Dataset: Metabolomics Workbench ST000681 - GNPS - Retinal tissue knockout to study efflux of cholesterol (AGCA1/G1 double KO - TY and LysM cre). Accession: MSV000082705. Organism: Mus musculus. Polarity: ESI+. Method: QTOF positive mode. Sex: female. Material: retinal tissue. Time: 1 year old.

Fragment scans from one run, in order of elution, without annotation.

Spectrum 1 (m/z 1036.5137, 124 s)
531.2742 (100), 618.3792 (61), 548.3001 (56), 1036.5120 (35), 397.2006 (6), 119.0850 (3), 411.1787 (3), 307.1179 (2)

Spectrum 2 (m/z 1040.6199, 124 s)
510.3555 (100), 531.2747 (86), 548.2996 (38), 1036.5145 (35), 1040.6161 (25), 618.3796 (10), 397.2020 (6), 553.2573 (4), 411.1815 (3)

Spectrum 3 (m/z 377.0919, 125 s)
353.1901 (100), 377.0899 (61), 147.0186 (22), 195.1239 (22), 321.0273 (21), 274.9749 (13), 133.0858 (10), 353.2683 (9), 353.3453 (8), 165.0309 (8), 353.3024 (7), 159.0225 (7), 147.1146 (6), 147.0795 (6), 321.0454 (6), 143.0834 (5), 336.2929 (5), 292.9782 (4), 223.0606 (4), 57.0746 (4), 223.0482 (4), 89.0593 (4)

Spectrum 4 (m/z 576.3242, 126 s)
576.3236 (100), 569.2311 (68), 88.1131 (31), 553.2573 (27), 531.2726 (12), 119.0853 (5), 567.2365 (2), 509.1887 (2), 397.2008 (2), 263.1288 (2)

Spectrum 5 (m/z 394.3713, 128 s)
195.1220 (100), 377.3264 (57), 386.3997 (31), 133.0855 (18), 89.0601 (12), 329.2461 (7), 177.1110 (6), 151.0944 (4)

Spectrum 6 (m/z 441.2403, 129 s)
425.2659 (100), 399.3058 (31), 441.2369 (23), 377.3273 (3), 411.1866 (3)

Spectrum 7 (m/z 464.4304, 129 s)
425.2671 (100), 441.2406 (32), 399.3079 (28), 171.1360 (10), 88.1119 (8), 464.4312 (6), 441.3892 (3), 377.3222 (3)

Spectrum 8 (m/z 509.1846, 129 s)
377.0910 (100), 489.2161 (59), 321.0288 (54), 433.1543 (51), 509.1867 (37), 425.2643 (16), 147.0195 (12), 165.0304 (8), 441.2407 (6), 453.1213 (6), 399.3080 (5), 175.0161 (5), 223.0502 (4), 492.2255 (3), 241.0598 (3), 335.1779 (3), 464.3154 (3), 397.0599 (2)

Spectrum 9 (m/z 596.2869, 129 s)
509.1837 (100), 526.4268 (22), 377.0919 (18), 453.1231 (18), 489.2177 (14), 433.1533 (12), 321.0286 (9), 509.4075 (7), 397.0582 (7), 223.0518 (6), 526.2139 (5), 327.2018 (5), 335.1803 (5), 425.2656 (4), 526.3590 (4), 88.1120 (3), 492.2246 (3), 380.0968 (2), 596.2820 (2), 271.2057 (2)

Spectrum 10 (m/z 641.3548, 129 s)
509.1815 (100), 526.4362 (23), 377.0943 (18), 641.3642 (15), 453.1245 (11), 489.2211 (11), 111.0907 (10), 433.1560 (9), 321.0275 (8), 509.4037 (6), 397.0615 (6), 327.2029 (5), 279.1163 (4), 223.0504 (4), 596.2863 (3), 335.1803 (3), 425.2712 (3), 509.3438 (3), 596.3256 (3), 241.0648 (2), 153.1354 (2), 492.2219 (2)

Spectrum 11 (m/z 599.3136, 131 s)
443.3319 (100), 459.3078 (37), 599.3111 (10), 459.2142 (7), 531.2712 (7), 333.2520 (4), 119.0845 (4), 375.2586 (2)

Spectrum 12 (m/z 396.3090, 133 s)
313.2064 (100), 331.2162 (47), 295.1957 (22), 149.0231 (20), 333.3011 (15), 151.0959 (12), 355.2180 (11), 350.3297 (11), 391.3522 (10), 391.2859 (8), 373.2252 (8), 287.2365 (7), 379.2879 (6), 336.2219 (6), 269.2279 (5), 379.3296 (5), 396.3097 (3), 354.2308 (3), 196.1243 (3), 391.3087 (3), 167.0335 (3), 195.1221 (3)

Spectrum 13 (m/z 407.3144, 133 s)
401.2686 (100), 313.2044 (41), 331.2147 (29), 407.3169 (11), 401.3187 (9), 401.2155 (6), 355.2168 (5), 396.2903 (4), 379.2782 (4), 373.2308 (4), 295.1973 (3), 391.2905 (3), 379.3265 (3), 287.2347 (2), 350.3305 (2), 336.2190 (2)

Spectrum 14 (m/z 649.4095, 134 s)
628.4997 (100), 415.2555 (23), 589.3952 (4), 611.4756 (3), 553.2532 (3), 177.1112 (2)

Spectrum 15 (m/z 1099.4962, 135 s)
649.4211 (100), 628.4982 (33), 569.2267 (22), 1099.5031 (6), 415.2533 (5), 589.3947 (3), 553.2576 (2)

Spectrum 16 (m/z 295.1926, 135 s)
295.1959 (100), 274.2726 (71), 133.0663 (26), 56.9672 (17), 274.1718 (7), 274.1168 (6), 189.1266 (6), 253.1395 (6), 279.1685 (6), 207.0960 (5), 171.1180 (5), 203.0596 (5), 147.1144 (5), 243.1210 (5), 173.1249 (5), 133.0999 (5), 162.0992 (5), 119.0161 (4), 121.1062 (4), 199.0292 (4), 57.0717 (4), 175.1462 (4)

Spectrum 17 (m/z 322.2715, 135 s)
313.2050 (100), 322.2731 (32), 274.2751 (10), 295.1957 (9), 274.1574 (2)

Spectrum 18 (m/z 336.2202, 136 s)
313.2068 (100), 331.2166 (53), 322.2730 (34), 295.1967 (15), 274.2733 (8), 327.2316 (3), 319.2943 (2), 151.0984 (2), 295.0969 (2)

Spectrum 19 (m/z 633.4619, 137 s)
633.4562 (100), 584.4739 (43), 573.4173 (29), 371.2273 (13), 591.4237 (4), 355.2823 (3), 573.3448 (2), 567.4447 (2), 551.4368 (2), 377.1979 (1), 177.1126 (1)

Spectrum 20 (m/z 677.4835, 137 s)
633.4567 (100), 677.4811 (79), 573.4152 (27), 584.4757 (9), 591.4310 (4), 573.3440 (2), 355.2814 (2)

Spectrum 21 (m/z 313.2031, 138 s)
301.1417 (100), 301.2113 (41), 149.0219 (18), 91.0542 (9), 205.0889 (3)

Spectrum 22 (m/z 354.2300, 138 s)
301.1402 (100), 301.2128 (39), 149.0228 (21), 313.2028 (10), 331.2121 (7), 313.1494 (5), 205.0851 (4), 337.2198 (4), 59.0508 (3), 295.1938 (2), 313.2777 (2)

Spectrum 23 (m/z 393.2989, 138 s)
355.2816 (100), 313.2051 (43), 301.1407 (33), 331.2138 (28), 393.2973 (21), 301.2121 (13), 355.2247 (6), 337.2215 (4), 149.0243 (3), 354.2475 (3), 355.1271 (3), 329.1831 (2), 314.2104 (2)

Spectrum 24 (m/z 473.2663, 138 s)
355.2817 (100), 473.2686 (41), 59.0621 (40), 313.2068 (37), 393.3009 (34), 301.1434 (32), 331.2148 (25), 301.2152 (11), 355.2173 (8), 393.2645 (6), 393.2219 (6), 338.2219 (5), 355.1095 (4), 354.2636 (4), 354.3167 (4), 354.2396 (3), 149.0236 (3), 332.2274 (3), 353.1536 (3), 373.2306 (3), 150.0227 (3), 373.2504 (2)

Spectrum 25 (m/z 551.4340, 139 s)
546.3558 (100), 487.2787 (41), 540.4459 (14), 534.2904 (8), 341.3069 (3), 119.0854 (3), 327.2062 (2), 313.2032 (2)

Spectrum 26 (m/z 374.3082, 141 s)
289.2751 (100), 374.3040 (52), 306.2988 (40), 219.1716 (9), 357.2957 (7), 306.2111 (6), 307.2660 (4), 321.2870 (4), 339.3001 (3), 203.1397 (3), 293.2437 (3), 306.1287 (3), 289.2010 (3), 311.2929 (3), 227.1955 (3), 135.1161 (3), 357.3427 (2), 267.2767 (2), 306.1559 (2), 293.1974 (2), 59.0628 (2), 88.1150 (2)

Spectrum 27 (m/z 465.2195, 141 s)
235.1486 (100), 331.1467 (88), 374.3068 (40), 220.1240 (36), 289.2737 (28), 223.1469 (20), 237.1637 (19), 357.2995 (9), 374.2195 (9), 306.3023 (9), 299.1227 (8), 119.0849 (7), 225.0677 (7), 374.3650 (6), 301.1407 (6), 313.1372 (5), 131.0858 (5), 197.0714 (4), 251.1424 (4), 59.0632 (3), 405.2257 (3), 281.1062 (3)

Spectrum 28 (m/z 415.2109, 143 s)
235.1673 (100), 119.0848 (83), 415.2162 (35), 220.1236 (21), 313.2050 (15), 179.1049 (14), 331.2170 (11), 135.0800 (11), 205.0986 (10), 59.0620 (5), 355.2376 (4), 397.3230 (4), 218.1102 (4), 355.2085 (3), 133.0643 (3), 398.3551 (3), 219.1149 (3), 295.2024 (2), 373.2541 (2), 189.0684 (2)

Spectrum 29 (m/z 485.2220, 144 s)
485.2205 (100), 415.2127 (62), 475.2860 (50), 313.2043 (46), 235.1658 (37), 429.1636 (26), 363.1642 (25), 475.3149 (23), 475.3854 (21), 415.2679 (18), 475.2438 (18), 223.0484 (14), 415.2929 (14), 475.2091 (14), 355.2305 (12), 331.2089 (12), 440.3425 (12), 475.1823 (11), 59.0620 (11), 307.1088 (11), 475.3370 (11), 331.2300 (10)

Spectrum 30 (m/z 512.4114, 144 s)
485.2192 (100), 512.4127 (36), 475.2735 (34), 327.2072 (27), 475.3150 (24), 415.2226 (23), 415.2038 (21), 485.3472 (20), 415.2759 (19), 223.0501 (18), 429.1650 (18), 133.0869 (16), 485.3855 (14), 235.1640 (13), 475.2159 (10), 485.2913 (10), 485.3156 (10), 279.1122 (9), 313.2068 (9), 177.1100 (9), 307.1087 (8), 415.3849 (7)

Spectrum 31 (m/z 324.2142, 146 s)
289.2530 (100), 189.1266 (54), 149.0240 (13), 204.1506 (10), 324.2136 (8), 115.0764 (7), 203.1451 (6), 289.0964 (4), 289.1961 (4), 149.1032 (3), 87.0464 (3), 289.2127 (3), 59.0508 (3), 147.0789 (3), 101.0632 (3), 174.1085 (3), 289.1349 (3), 173.1205 (3), 149.0941 (3), 307.2465 (2), 259.1988 (2)

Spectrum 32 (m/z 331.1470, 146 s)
289.2523 (100), 189.1268 (40), 149.0222 (28), 235.1496 (27), 331.1474 (23), 220.1236 (19), 324.2386 (13), 205.0918 (13), 314.1469 (11), 324.1947 (11), 150.0280 (10), 279.1813 (9), 223.1434 (7), 324.2997 (7), 307.2219 (7), 91.0539 (6), 289.1937 (5), 219.1800 (5), 98.9817 (5), 289.1512 (5), 205.1590 (5), 307.1776 (4)

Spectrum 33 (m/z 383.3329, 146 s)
342.3732 (100), 383.3279 (40), 301.1372 (16), 289.2542 (4), 380.2813 (4), 380.2480 (3), 251.0440 (2)

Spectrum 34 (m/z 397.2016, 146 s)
342.3710 (100), 383.3318 (58), 301.1407 (18), 397.1981 (3), 383.1508 (3), 289.2495 (3), 380.3081 (3), 324.2224 (2), 331.2102 (2), 339.2175 (2), 133.0601 (2), 119.0889 (2)

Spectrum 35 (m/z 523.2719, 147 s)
496.4211 (100), 283.1753 (67), 479.3943 (20), 177.1119 (9), 523.2744 (9), 133.0859 (9), 59.0624 (3), 239.1503 (3), 195.1222 (3), 482.3258 (2)

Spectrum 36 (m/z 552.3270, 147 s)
496.4203 (100), 283.1732 (60), 523.2848 (18), 479.3929 (18), 523.3472 (12), 552.3323 (7), 88.1124 (7), 177.1074 (5), 482.3190 (3), 403.2138 (3), 523.4604 (2), 463.3079 (2), 464.3173 (2), 239.1529 (2)

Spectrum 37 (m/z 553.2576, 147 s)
553.2570 (100), 496.4223 (76), 283.1746 (27), 479.3958 (14), 523.3253 (10), 523.2767 (8), 523.3611 (7), 523.4145 (2), 523.4484 (2), 341.2995 (2), 177.1135 (2), 88.1127 (2), 494.8370 (2)

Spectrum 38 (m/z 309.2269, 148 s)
149.0230 (100), 256.2644 (75), 163.0831 (8), 59.0555 (4), 137.1331 (3), 167.0350 (3), 239.1182 (2), 209.0875 (2)

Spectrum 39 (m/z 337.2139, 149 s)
59.0627 (100), 256.2635 (22), 335.1288 (15), 149.0233 (15), 337.2101 (7), 309.2453 (3), 335.2671 (3), 309.2816 (3), 335.2504 (2)

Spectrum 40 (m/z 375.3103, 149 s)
357.3000 (100), 256.2633 (38), 335.1261 (37), 375.3129 (28), 337.2958 (25), 366.2592 (22), 279.0931 (14), 366.2791 (13), 335.2489 (10), 149.0188 (10), 366.2109 (9), 349.2244 (8), 337.2296 (8), 309.2063 (7), 337.2024 (7), 366.1401 (7), 337.2804 (6), 366.3360 (6), 335.2015 (6), 119.0686 (6), 366.2303 (5), 337.1800 (5)

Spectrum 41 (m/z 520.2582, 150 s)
457.3506 (100), 452.3946 (14), 503.2281 (13), 377.0902 (10), 435.3713 (7), 239.1474 (6), 433.1546 (4), 520.2587 (4), 321.0290 (2)

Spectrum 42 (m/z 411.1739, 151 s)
301.1427 (100), 149.0229 (86), 411.1718 (36), 167.0340 (16), 391.2968 (12), 317.1212 (8), 195.1212 (7), 279.1621 (7), 251.0463 (6), 391.2234 (6), 391.3220 (5), 391.2729 (5), 133.0650 (5), 327.2197 (4), 328.2204 (4), 121.0296 (3), 151.0971 (3), 207.1049 (2)

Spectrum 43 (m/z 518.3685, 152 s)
501.3770 (100), 411.1736 (10), 301.1417 (10), 518.3643 (7), 159.0642 (7), 381.2990 (4), 391.2916 (4), 441.3259 (2)

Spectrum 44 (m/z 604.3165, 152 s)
501.3776 (100), 604.3170 (41), 381.3017 (11), 518.3532 (9), 301.1403 (9), 159.0634 (6), 411.1670 (6), 518.3818 (6), 483.3639 (4), 391.2876 (3), 441.3185 (3), 227.1285 (2)

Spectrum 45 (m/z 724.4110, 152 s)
724.4113 (100), 675.2644 (30), 659.2895 (29), 88.1129 (19), 637.3099 (1)

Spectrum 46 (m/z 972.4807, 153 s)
637.3062 (100), 654.3342 (41), 638.3132 (22), 581.2438 (13), 724.4144 (11), 972.4836 (11), 738.4244 (9), 655.3395 (8), 659.2878 (2), 582.2501 (2)

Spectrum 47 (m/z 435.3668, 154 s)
195.1219 (100), 391.3415 (68), 408.3683 (41), 133.0858 (8), 177.1110 (7), 151.0976 (3), 285.2242 (3), 435.3643 (2)

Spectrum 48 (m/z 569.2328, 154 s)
531.2767 (100), 569.2305 (20), 119.0855 (16), 263.1283 (11), 397.2009 (8), 411.1823 (8), 133.0642 (7), 307.1157 (4), 235.1487 (3)

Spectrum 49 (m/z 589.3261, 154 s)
589.3281 (100), 531.2738 (46), 59.0623 (26), 569.2268 (18), 397.2010 (4), 411.1804 (3), 263.1270 (2), 307.1162 (1)

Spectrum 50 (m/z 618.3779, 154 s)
589.3298 (100), 531.2717 (35), 618.3714 (18), 569.2321 (9), 88.1125 (9), 397.2044 (3)

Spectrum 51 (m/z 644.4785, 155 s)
589.3292 (100), 531.2777 (29), 618.3831 (23), 569.2319 (10), 644.4842 (4), 397.2011 (2)

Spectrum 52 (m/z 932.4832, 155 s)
637.3062 (100), 654.3334 (67), 589.3273 (50), 932.4895 (14), 618.3810 (12), 531.2701 (12), 581.2387 (6), 569.2324 (6), 644.4872 (4), 279.1581 (3)

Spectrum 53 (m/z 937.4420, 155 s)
637.3062 (100), 937.4411 (50), 654.3346 (42), 659.2888 (42), 301.1413 (24), 589.3261 (20), 581.2408 (12), 932.4850 (8), 618.3853 (6), 531.2744 (5), 583.3860 (3), 569.2305 (2)

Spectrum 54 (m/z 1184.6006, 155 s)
531.2753 (100), 1184.6061 (50), 659.2897 (19), 548.3016 (19), 637.3099 (19), 937.4446 (16), 654.3329 (8), 301.1415 (6), 397.2017 (5), 411.1799 (3), 589.3308 (2), 119.0849 (2)

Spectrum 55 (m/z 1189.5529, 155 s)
531.2757 (100), 553.2568 (61), 1189.5568 (52), 1184.6041 (42), 637.3013 (11), 548.2999 (11), 937.4427 (6), 397.2012 (6), 659.2880 (6), 411.1806 (3), 654.3331 (3)

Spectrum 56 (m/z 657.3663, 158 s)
640.3148 (100), 584.2522 (30), 638.3098 (19), 637.3065 (18), 583.2499 (11), 581.2432 (7), 582.2449 (7), 528.1876 (6), 639.3128 (5), 527.1855 (4), 655.3306 (3), 654.3285 (3), 583.3875 (2)

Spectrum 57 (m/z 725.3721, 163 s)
88.1127 (100), 89.1159 (19), 659.2863 (10), 637.3057 (10), 665.5022 (8), 710.3999 (6), 723.1079 (4)

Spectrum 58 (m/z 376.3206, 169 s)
325.2688 (100), 366.2587 (65), 337.2125 (54), 303.2896 (34), 376.3245 (26), 341.3011 (24), 279.0882 (19), 303.1465 (16), 366.2091 (14), 366.1338 (14), 337.1794 (11), 366.3293 (9), 366.2879 (9), 308.2782 (8), 303.1704 (7), 337.1382 (6), 325.2037 (6), 349.2931 (5), 337.3266 (5), 57.0717 (5), 284.3041 (5), 279.1049 (5)

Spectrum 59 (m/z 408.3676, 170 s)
149.0226 (100), 391.2888 (20), 167.0341 (14), 195.1230 (11), 325.2706 (6), 279.1573 (6), 391.3328 (5), 408.3726 (5), 341.3011 (5), 366.2441 (4), 303.2910 (4), 376.3179 (3), 366.2695 (3), 359.3197 (3), 133.0863 (2), 177.1183 (2), 337.2080 (2)

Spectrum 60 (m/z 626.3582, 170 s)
626.3623 (100), 466.3263 (93), 294.3161 (26), 88.1124 (25), 312.3265 (12), 448.3177 (10), 319.2859 (5), 392.2955 (4), 440.2909 (4), 391.2855 (4), 405.3596 (3), 440.3239 (3), 366.2641 (2), 391.3425 (2)

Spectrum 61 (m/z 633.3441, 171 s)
626.3572 (100), 466.3321 (30), 633.3449 (29), 294.3170 (7), 59.0633 (5), 448.3188 (4), 312.3241 (3), 626.4718 (3)

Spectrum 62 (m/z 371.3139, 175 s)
149.0214 (100), 59.0627 (56), 337.2227 (33), 354.2688 (22), 312.2946 (17), 354.2431 (16), 354.3388 (11), 354.1967 (10), 279.1582 (9), 354.3153 (8), 88.1130 (7), 337.2974 (7), 175.1376 (6), 309.2337 (6), 285.0115 (4), 311.3067 (4), 353.3045 (4), 355.3264 (4), 319.3085 (3), 337.3327 (3), 336.3217 (3), 129.0534 (3)

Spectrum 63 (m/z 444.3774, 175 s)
59.0620 (100), 444.3768 (72), 312.2954 (33), 371.3710 (29), 371.2004 (27), 149.0208 (20), 354.3346 (19), 337.2238 (18), 354.2599 (13), 371.3152 (10), 354.2134 (8), 355.0624 (7), 371.1560 (6), 353.3040 (5), 132.1395 (5), 203.1255 (5), 371.2961 (5), 319.3109 (4), 427.1988 (4), 371.2597 (4), 427.3669 (4), 279.1637 (4)
